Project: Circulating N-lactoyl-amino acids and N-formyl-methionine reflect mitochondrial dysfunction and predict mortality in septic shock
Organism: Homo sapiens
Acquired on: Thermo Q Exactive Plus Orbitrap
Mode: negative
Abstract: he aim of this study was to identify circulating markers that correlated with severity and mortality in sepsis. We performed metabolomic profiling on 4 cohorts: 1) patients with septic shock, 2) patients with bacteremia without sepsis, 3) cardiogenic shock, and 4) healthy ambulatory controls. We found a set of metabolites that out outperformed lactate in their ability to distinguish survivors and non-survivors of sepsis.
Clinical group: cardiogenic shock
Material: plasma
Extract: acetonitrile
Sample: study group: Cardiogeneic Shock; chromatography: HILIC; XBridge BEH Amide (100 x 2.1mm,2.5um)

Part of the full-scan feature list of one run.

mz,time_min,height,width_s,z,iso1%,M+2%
101.981,4.90,1.3e5,286,-,-,-
158.989,4.92,4.6e4,656,-,-,-
217.003,4.92,4.4e4,104,-,-,-
614.986,4.94,2.8e4,63,-,-,-
469.029,4.98,4.4e4,69,-,-,-
263.013,5.01,3.4e5,148,-,-,-
345.016,5.01,2.8e5,134,-,-,-
466.954,5.01,5.6e4,75,-,-,-
278.987,5.01,4.4e4,148,-,-,-
305.023,5.03,3.2e5,119,1,8,-
182.032,5.03,2.0e5,93,-,-,-
387.027,5.03,1.6e5,114,-,-,-
492.991,5.03,1.1e5,119,-,-,-
426.961,5.03,7.8e4,136,-,-,-
574.994,5.03,5.9e4,71,-,-,-
532.983,5.03,5.9e4,87,1,15,-
360.990,5.03,5.6e4,97,-,-,-
508.964,5.03,4.2e4,71,-,-,-
442.993,5.03,4.1e4,58,-,-,-
509.022,5.03,3.6e4,63,-,-,-
598.955,5.03,3.5e4,83,-,-,-
141.073,5.03,3.5e4,17,-,-,-
548.957,5.03,3.4e4,78,-,-,-
590.968,5.03,3.3e4,62,-,-,-
139.026,5.03,2.4e4,82,-,-,-
427.019,5.05,1.1e5,114,1,15,-
102.056,5.05,2.9e4,481,-,-,-
200.986,5.09,1.1e5,17,-,-,-
346.019,5.09,2.9e4,120,-,-,-
224.024,5.09,2.4e4,85,-,-,-
141.012,5.12,5.3e4,25,-,-,-
237.092,5.12,3.2e4,15,-,-,-
142.996,5.14,1.0e5,246,-,-,-
172.958,5.18,1.1e6,60,-,-,-
215.033,5.18,3.3e4,15,-,-,-
410.988,5.20,2.1e5,138,1,12,-
179.056,5.20,2.8e4,25,-,-,-
74.025,5.29,6.1e4,9,-,-,-
556.944,5.29,2.6e4,145,-,-,-
182.013,5.31,4.6e4,234,-,-,-
187.098,5.31,2.7e4,22,-,-,-
474.941,5.34,4.0e4,165,-,-,-
329.988,5.34,3.1e4,148,-,-,-
450.980,5.36,1.1e5,138,-,-,-
331.000,5.40,2.8e4,483,-,-,-
77.016,5.45,2.4e4,37,-,-,-
172.958,5.49,1.5e6,19,-,-,-
161.009,5.56,5.2e4,13,-,-,-
135.030,5.56,4.2e4,73,-,-,-
154.997,5.56,2.8e4,42,-,-,-
141.011,5.58,5.1e4,29,-,-,-
72.993,5.60,1.4e5,36,-,-,-
172.958,5.62,1.7e6,9,-,-,-
101.025,5.62,2.4e5,15,1,5,-
519.040,5.62,9.8e4,30,1,16,-
157.971,5.62,5.3e4,28,-,-,-
315.042,5.64,2.1e6,22,1,11,2
116.929,5.64,1.3e6,171,-,-,-
395.027,5.64,9.6e4,28,1,11,-
421.006,5.64,5.6e4,26,-,-,-
399.024,5.64,5.5e4,25,-,-,-
337.024,5.64,4.3e4,30,-,-,-
439.017,5.64,2.6e4,30,-,-,-
585.012,5.64,2.4e4,29,-,-,-
437.037,5.67,8.7e4,28,1,17,-
193.035,5.69,4.2e5,15,1,8,-
397.045,5.69,1.0e5,25,1,14,-
146.994,5.69,7.0e4,12,-,-,-
477.030,5.69,2.3e4,24,-,-,-
131.035,5.71,9.8e4,40,-,-,-
601.044,5.71,2.3e4,22,-,-,-
172.958,5.75,1.8e6,7,-,-,-
145.051,5.80,8.0e4,25,-,-,-
172.958,5.89,1.9e6,8,-,-,-
74.025,5.89,6.2e4,44,-,-,-
117.019,5.91,2.2e5,44,1,4,-
160.025,5.91,1.8e5,8,-,-,-
141.012,5.93,4.0e4,40,-,-,-
100.010,5.95,2.4e4,258,-,-,-
145.062,6.00,4.5e4,67,-,-,-
141.073,6.02,2.4e4,26,-,-,-
141.023,6.04,4.3e4,50,-,-,-
140.962,6.06,2.9e4,42,-,-,-
99.007,6.11,1.0e6,205,-,-,-
181.010,6.11,9.7e5,316,-,-,-
328.985,6.11,3.3e5,153,-,-,-
100.986,6.11,3.2e5,428,-,-,-
286.974,6.11,2.9e5,182,1,6,-
368.977,6.11,1.9e5,157,1,11,-
352.946,6.11,1.2e5,184,1,9,-
434.949,6.11,1.0e5,157,1,10,-
516.952,6.11,5.4e4,144,-,-,-
80.012,6.11,3.6e4,360,-,-,-
228.932,6.11,3.1e4,75,-,-,-
190.036,6.11,2.7e4,65,-,-,-
104.036,6.11,2.4e4,50,-,-,-
246.981,6.13,6.4e5,190,1,6,-
144.976,6.13,5.8e4,288,-,-,-
146.046,6.15,2.7e4,57,-,-,-
172.958,6.20,2.0e6,8,-,-,-
